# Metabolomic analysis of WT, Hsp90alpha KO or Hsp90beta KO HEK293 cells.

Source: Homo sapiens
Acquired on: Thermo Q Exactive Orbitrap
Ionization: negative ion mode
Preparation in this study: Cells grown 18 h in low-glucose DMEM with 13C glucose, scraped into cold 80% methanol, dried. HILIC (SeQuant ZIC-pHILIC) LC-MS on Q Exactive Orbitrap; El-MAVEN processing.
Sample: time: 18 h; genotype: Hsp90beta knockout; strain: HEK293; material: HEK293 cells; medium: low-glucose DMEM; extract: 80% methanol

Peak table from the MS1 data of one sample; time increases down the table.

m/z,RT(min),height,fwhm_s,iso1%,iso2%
78.957,13.47,6.9e4,22,-,-
171.041,13.47,5.3e4,6,-,-
747.095,13.47,4.8e4,10,-,-
910.009,13.47,4.6e4,6,-,-
119.039,13.47,4.4e4,15,-,-
195.041,13.47,3.5e4,31,-,-
211.134,13.47,3.4e4,30,-,-
183.041,13.47,3.4e4,11,-,-
812.028,13.47,3.2e4,6,-,-
275.089,13.49,1.2e5,15,-,-
313.995,13.49,6.4e4,20,-,-
840.063,13.49,5.9e4,12,-,-
206.057,13.49,4.1e4,27,-,-
502.978,13.51,3.2e5,14,-,-
625.952,13.51,2.2e5,22,-,-
522.954,13.51,5.8e4,11,-,-
107.053,13.51,5.5e4,263,-,-
87.045,13.51,4.2e4,241,-,-
201.113,13.51,4.1e4,255,-,-
294.928,13.51,4.1e4,38,-,-
194.989,13.51,3.4e4,22,-,-
142.026,13.51,3.2e4,11,-,-
98.967,13.53,7.4e4,57,-,-
620.936,13.53,6.8e4,14,-,-
340.062,13.53,4.2e4,16,-,-
128.040,13.53,3.7e4,14,-,-
178.884,13.55,5.0e4,73,-,-
91.031,13.55,4.0e4,15,-,-
194.890,13.55,3.2e4,11,-,-
292.867,13.57,1.1e5,21,-,-
436.043,13.57,6.4e4,20,-,-
128.072,13.57,3.8e4,229,-,-
340.072,13.57,3.6e4,15,-,-
273.013,13.59,4.2e5,11,12,10
370.990,13.59,1.3e5,11,-,-
152.986,13.59,9.0e4,14,-,-
334.880,13.59,4.9e4,54,-,-
163.025,13.59,4.2e4,63,-,-
424.977,13.59,4.2e4,11,-,-
95.976,13.59,4.1e4,64,-,-
272.019,13.59,3.7e4,9,-,-
194.939,13.59,3.3e4,21,-,-
119.031,13.61,3.8e4,20,-,-
412.869,13.61,3.4e4,16,-,-
339.070,13.63,1.1e5,20,-,-
239.067,13.63,3.3e4,16,-,-
254.913,13.65,7.0e4,51,-,-
261.073,13.65,4.3e4,13,-,-
183.103,13.65,3.2e4,9,-,-
272.000,13.67,1.3e5,16,-,-
369.977,13.67,3.8e4,16,-,-
140.072,13.70,3.5e4,79,-,-
124.052,13.70,3.5e4,14,-,-
289.995,13.72,2.4e5,15,-,-
275.010,13.72,2.2e5,16,-,-
308.978,13.72,8.6e4,32,-,-
372.987,13.72,8.4e4,19,-,-
91.031,13.72,3.8e4,13,-,-
405.021,13.74,2.2e5,14,-,-
499.988,13.74,1.9e5,16,13,-
406.024,13.74,1.1e5,15,-,-
306.574,13.74,1.1e5,8,-,-
597.968,13.74,7.2e4,21,-,-
505.005,13.74,6.3e4,16,-,-
619.953,13.74,5.2e4,20,-,-
119.054,13.74,4.4e4,11,-,-
423.993,13.74,4.0e4,10,-,-
147.049,13.74,3.5e4,53,-,-
304.061,13.74,3.3e4,15,-,-
306.067,13.76,4.4e5,15,29,-
807.113,13.76,1.6e5,19,41,16
202.072,13.76,1.4e5,16,-,-
344.039,13.76,7.6e4,19,-,-
905.095,13.76,6.2e4,24,-,-
387.972,13.76,5.9e4,14,-,-
521.970,13.76,5.1e4,21,-,-
78.794,13.76,3.2e4,10,-,-
190.036,13.78,1.4e5,10,-,-
829.095,13.78,1.2e5,19,29,-
228.051,13.78,1.0e5,15,-,-
305.045,13.78,4.5e4,10,-,-
278.098,13.78,4.2e4,25,-,-
173.045,13.78,3.5e4,41,-,-
633.132,13.80,2.1e5,20,26,-
731.113,13.82,1.8e5,19,29,-
96.966,13.82,5.0e4,16,-,-
456.689,13.82,4.6e4,13,-,-
787.773,13.82,3.6e4,21,-,-
169.098,13.82,3.5e4,38,-,-
432.055,13.84,4.6e4,13,-,-
154.975,13.86,2.1e5,13,-,-
133.041,13.86,4.2e4,71,-,-
252.952,13.86,4.2e4,11,-,-
190.000,13.86,4.1e4,15,-,-
156.982,13.88,3.1e5,13,-,-
254.959,13.88,9.5e4,32,-,-
435.065,13.88,6.9e4,13,-,-
306.024,13.88,4.8e4,10,-,-
342.975,13.88,4.6e4,9,-,-
343.978,13.88,3.9e4,8,-,-
169.051,13.88,3.9e4,83,-,-
375.995,13.88,3.7e4,6,-,-
927.076,13.88,3.4e4,23,-,-
325.072,13.88,3.3e4,8,-,-
282.963,13.91,4.6e5,14,10,10
373.989,13.91,3.1e5,10,-,-
370.979,13.91,9.8e4,10,-,-
345.985,13.91,5.9e4,10,-,-
376.999,13.93,1.9e5,10,-,-
510.860,13.93,7.6e4,28,-,-
383.950,13.93,7.5e4,13,-,-
287.921,13.93,7.2e4,18,-,-
412.882,13.95,3.3e5,36,-,-
149.009,13.95,7.8e4,13,-,-
284.911,13.95,5.6e4,14,-,-
380.940,13.95,5.4e4,15,-,-
405.931,13.95,3.9e4,11,-,-
402.921,13.95,3.4e4,8,-,-
304.944,13.95,3.3e4,6,-,-
404.053,13.97,1.0e5,48,-,-
461.072,13.97,8.7e4,11,-,-
465.982,13.97,7.2e4,20,-,-
236.023,13.99,1.7e5,13,-,-
130.061,13.99,1.1e5,62,-,-
307.955,13.99,4.7e4,19,-,-
423.065,13.99,4.5e4,11,-,-
128.040,13.99,4.0e4,29,-,-
380.015,13.99,3.7e4,13,-,-
599.114,13.99,3.4e4,8,-,-
440.132,13.99,3.3e4,13,-,-
195.008,14.01,1.6e5,11,-,-
219.562,14.01,1.1e5,14,-,-
593.094,14.01,5.4e4,17,-,-
182.046,14.01,4.7e4,255,-,-
788.768,14.01,4.0e4,8,-,-
303.100,14.01,3.9e4,9,-,-
180.067,14.01,3.8e4,75,-,-
273.483,14.01,3.6e4,13,-,-
183.103,14.01,3.4e4,222,-,-
489.076,14.03,4.5e5,11,20,16
275.089,14.03,4.5e5,14,12,-
400.067,14.03,1.3e5,15,-,-
594.098,14.03,8.3e4,14,-,-
373.065,14.03,7.3e4,14,-,-
414.858,14.03,4.9e4,47,-,-
597.016,14.03,3.6e4,10,-,-
588.077,14.05,1.1e5,17,-,-
500.987,14.05,9.0e4,17,-,-
209.030,14.05,6.1e4,31,-,-
241.217,14.05,5.1e4,268,-,-
308.057,14.05,3.6e4,27,-,-
142.026,14.05,3.3e4,27,-,-
403.009,14.08,1.1e5,14,-,-
607.177,14.08,1.1e5,9,30,-
499.037,14.08,7.6e4,15,-,-
237.124,14.08,5.8e4,263,-,-
149.024,14.08,5.7e4,256,-,-
86.738,14.08,4.2e4,9,-,-
75.773,14.08,3.3e4,8,-,-
423.042,14.10,2.6e5,14,13,-
521.020,14.10,2.3e5,15,15,-
325.065,14.10,2.3e5,14,12,-
619.002,14.10,1.2e5,14,-,-
640.984,14.10,5.6e4,13,-,-
276.937,14.10,4.0e4,28,-,-
277.095,14.10,3.8e4,11,-,-
238.981,14.10,3.5e4,32,-,-
140.010,14.10,3.4e4,67,-,-
211.061,14.10,3.3e4,45,-,-
543.002,14.12,4.9e4,13,-,-
119.032,14.12,4.1e4,12,-,-
128.031,14.12,3.7e4,74,-,-
788.267,14.12,3.5e4,20,-,-
716.982,14.12,3.5e4,11,-,-
149.036,14.12,3.3e4,41,-,-
131.083,14.14,3.8e5,19,-,-
165.041,14.14,5.3e4,240,-,-
140.024,14.14,3.6e4,34,-,-
198.918,14.16,1.5e5,37,-,-
336.887,14.16,1.4e5,28,-,-
434.864,14.16,1.1e5,29,-,-
473.072,14.16,6.4e4,12,-,-
412.870,14.16,4.5e4,36,-,-
314.905,14.18,5.0e5,49,-,-
532.842,14.18,7.8e4,31,-,-
457.027,14.18,4.3e4,8,-,-
96.973,14.18,4.3e4,10,-,-
630.824,14.18,4.0e4,24,-,-
145.026,14.18,3.4e4,56,-,-
359.050,14.20,2.5e5,12,15,-
381.032,14.20,1.3e5,12,-,-
353.005,14.20,8.4e4,14,-,-
318.512,14.20,7.3e4,18,-,-
638.036,14.20,4.6e4,12,-,-
243.062,14.20,4.1e4,12,-,-
213.150,14.20,4.0e4,249,-,-
389.105,14.20,3.7e4,24,-,-
205.035,14.22,5.3e5,14,11,-
283.055,14.22,7.8e4,13,-,-
298.932,14.22,7.6e4,29,-,-
479.009,14.22,6.8e4,10,-,-
156.925,14.22,5.5e4,31,-,-
576.988,14.22,4.9e4,10,-,-
274.887,14.22,4.6e4,13,-,-
208.036,14.22,3.9e4,195,-,-
177.031,14.22,3.5e4,13,-,-
234.158,14.22,3.2e4,18,-,-
154.928,14.25,1.8e5,29,-,-
328.081,14.25,8.4e4,12,-,-
170.977,14.25,8.4e4,14,-,-
387.045,14.25,5.9e4,8,-,-
289.068,14.27,1.4e5,10,-,-
222.077,14.27,4.4e4,298,-,-
271.057,14.27,3.2e4,5,-,-
354.061,14.29,3.7e5,24,12,-
345.034,14.29,2.6e5,10,10,-
130.061,14.29,1.1e5,8,-,-
367.016,14.29,7.4e4,10,-,-
474.076,14.29,6.8e4,13,-,-
186.965,14.29,5.3e4,12,-,-
471.066,14.29,4.9e4,8,-,-
610.118,14.29,4.4e4,12,-,-
178.051,14.29,3.5e4,80,-,-
229.047,14.31,3.3e5,12,-,-
88.988,14.31,2.6e5,67,-,-
359.040,14.31,8.2e4,10,-,-
264.952,14.31,5.2e4,9,-,-
269.039,14.31,5.2e4,12,-,-
345.024,14.33,2.3e5,10,-,-
267.962,14.33,9.8e4,9,-,-
387.035,14.33,6.2e4,9,-,-
336.878,14.33,4.6e4,14,-,-
304.553,14.33,3.8e4,14,-,-
285.963,14.35,2.6e5,20,-,-
314.896,14.35,1.6e5,13,-,-
266.900,14.35,4.8e4,10,-,-
216.919,14.37,2.6e5,19,-,-
282.953,14.37,1.8e5,19,-,-
269.910,14.37,7.0e4,15,-,-
292.914,14.37,7.0e4,32,-,-
404.043,14.37,5.0e4,20,-,-
294.862,14.37,4.4e4,19,-,-
340.977,14.37,4.3e4,13,-,-
188.056,14.37,3.8e4,71,-,-
535.084,14.40,2.2e5,20,52,-
445.027,14.40,1.7e5,18,-,-
269.949,14.40,1.1e5,15,-,-
199.098,14.40,4.7e4,247,-,-
700.894,14.40,4.7e4,18,-,-
545.000,14.40,3.9e4,5,-,-
91.031,14.40,3.8e4,19,-,-
176.926,14.42,3.5e5,13,-,-
216.909,14.42,2.7e5,14,-,-
253.969,14.42,8.6e4,16,-,-
337.968,14.42,8.1e4,10,-,-
98.967,14.42,7.1e4,102,-,-
705.911,14.42,4.5e4,20,-,-
97.959,14.42,4.3e4,16,-,-
171.041,14.42,3.9e4,194,-,-
96.957,14.42,3.6e4,8,-,-
447.034,14.44,5.4e5,19,22,7
196.885,14.44,1.5e5,19,-,-
446.031,14.44,9.0e4,18,-,-
539.983,14.44,5.3e4,11,-,-
571.970,14.44,4.8e4,15,-,-
269.957,14.44,4.3e4,8,-,-
98.956,14.46,2.2e5,18,-,-
243.485,14.46,2.1e5,18,-,-
195.927,14.46,2.0e5,14,-,-
602.919,14.46,1.0e5,15,-,-
496.454,14.46,5.4e4,15,-,-
292.469,14.46,5.3e4,13,-,-
178.963,14.46,5.1e4,14,-,-
162.983,14.46,4.3e4,185,-,-
272.458,14.46,3.8e4,11,-,-
240.977,14.48,2.2e5,19,20,-
253.467,14.48,1.7e5,18,-,-
283.477,14.48,1.6e5,16,54,-
252.966,14.48,1.6e5,18,-,-
566.960,14.48,9.7e4,18,-,-
176.917,14.48,9.0e4,11,-,-
300.951,14.48,7.0e4,16,-,-
255.468,14.48,6.7e4,15,-,-
971.971,14.48,5.2e4,8,-,-
252.960,14.48,4.7e4,14,-,-
128.040,14.48,3.8e4,27,-,-
119.039,14.48,3.8e4,24,-,-
609.089,14.48,3.7e4,11,-,-
612.101,14.48,3.7e4,10,-,-
242.984,14.48,3.4e4,18,-,-
488.014,14.48,3.3e4,14,-,-
254.470,14.50,4.8e5,16,19,-
284.481,14.50,4.7e5,18,25,-
569.971,14.50,2.3e5,19,26,-
282.976,14.50,1.7e5,14,-,-
407.008,14.50,1.5e5,18,-,-
370.969,14.50,8.5e4,15,-,-
567.964,14.50,7.1e4,20,-,-
289.961,14.50,6.7e4,16,-,-
273.002,14.50,6.2e4,19,-,-
242.482,14.50,6.0e4,18,-,-
582.944,14.50,6.0e4,20,-,-
218.006,14.50,5.6e4,38,-,-
493.946,14.50,4.1e4,5,-,-
73.186,14.50,3.3e4,9,-,-
405.001,14.52,3.6e5,16,-,-
406.005,14.52,3.1e5,18,-,-
564.954,14.52,2.8e5,18,33,-
504.944,14.52,1.8e5,21,-,-
281.037,14.52,1.3e5,23,-,-
509.960,14.52,1.3e5,23,-,-
303.459,14.52,1.0e5,18,35,-
607.938,14.52,9.5e4,27,-,-
174.937,14.52,8.8e4,19,-,-
379.005,14.52,8.5e4,16,-,-
615.112,14.52,6.8e4,14,-,-
506.950,14.52,6.5e4,18,-,-
285.479,14.52,5.9e4,16,-,-
568.967,14.52,5.1e4,14,-,-
158.925,14.52,4.9e4,25,-,-
604.072,14.52,3.8e4,13,-,-
605.930,14.52,3.7e4,21,-,-
72.894,14.52,3.6e4,9,-,-
496.956,14.52,3.5e4,14,-,-
498.962,14.52,3.4e4,10,-,-
585.956,14.54,1.3e5,25,-,-
580.940,14.54,1.2e5,22,-,-
610.095,14.54,1.0e5,18,-,-
341.033,14.54,6.3e4,19,-,-
254.904,14.54,5.3e4,22,-,-
583.948,14.54,3.9e4,18,-,-
196.941,14.54,3.7e4,14,-,-
189.031,14.54,3.2e4,112,-,-
372.984,14.56,7.6e4,16,-,-
241.980,14.56,7.6e4,19,-,-
344.029,14.56,3.9e4,8,-,-
114.003,14.56,3.9e4,252,-,-
138.971,14.58,1.6e5,16,-,-
358.979,14.58,6.4e4,10,-,-
310.985,14.58,5.5e4,22,-,-
127.076,14.58,5.3e4,258,-,-
280.035,14.58,5.2e4,87,-,-
507.953,14.58,4.2e4,21,-,-
202.026,14.58,4.1e4,83,-,-
604.929,14.58,3.8e4,24,-,-
602.923,14.61,1.2e5,13,-,-
352.958,14.61,7.4e4,13,-,-
156.912,14.61,4.5e4,110,-,-
113.061,14.61,4.0e4,246,-,-
194.057,14.61,3.4e4,10,-,-
130.061,14.63,1.1e5,37,-,-
138.056,14.63,4.8e4,245,-,-
259.036,14.63,4.3e4,263,-,-
292.474,14.63,3.9e4,19,-,-
118.023,14.63,3.4e4,5,-,-
254.991,14.65,1.0e5,13,-,-
200.986,14.65,9.0e4,16,-,-
261.011,14.65,8.8e4,13,-,-
290.994,14.65,7.5e4,17,-,-
308.978,14.65,6.0e4,41,-,-
288.987,14.67,3.3e5,19,-,-
313.995,14.67,1.1e5,37,-,-
283.486,14.67,3.8e4,9,-,-
168.067,14.67,3.7e4,102,-,-
311.988,14.67,3.6e4,28,-,-
407.027,14.69,1.3e5,19,-,-
485.990,14.71,8.3e4,18,-,-
150.056,14.71,5.1e4,267,-,-
300.458,14.71,4.2e4,20,-,-
486.994,14.73,5.4e5,17,11,6
281.480,14.73,4.4e5,19,28,-
484.987,14.73,1.5e5,20,-,-
579.957,14.73,1.2e5,20,-,-
503.960,14.73,9.1e4,21,-,-
292.974,14.73,4.7e4,22,-,-
155.035,14.73,4.3e4,288,-,-
169.051,14.73,3.8e4,169,-,-
677.939,14.73,3.7e4,8,-,-
239.067,14.73,3.2e4,179,-,-
402.011,14.75,4.7e5,18,11,14
283.989,14.75,2.0e5,17,20,-
191.008,14.75,1.1e5,22,-,-
295.984,14.75,8.1e4,18,-,-
240.485,14.75,7.5e4,18,-,-
282.985,14.75,5.8e4,14,-,-
353.004,14.75,4.7e4,24,-,-
193.034,14.75,4.6e4,12,-,-
699.919,14.75,3.8e4,9,-,-
91.031,14.75,3.7e4,22,-,-
289.991,14.75,3.6e4,18,-,-
126.936,14.75,3.4e4,237,-,-
563.970,14.78,9.1e4,19,-,-
158.046,14.78,8.3e4,306,-,-
282.479,14.78,5.0e4,11,-,-
584.973,14.78,4.7e4,19,-,-
158.127,14.78,4.5e4,183,-,-
251.470,14.80,8.1e4,20,-,-
601.938,14.80,6.6e4,24,-,-
119.039,14.80,4.2e4,13,-,-
189.044,14.80,3.5e4,10,-,-
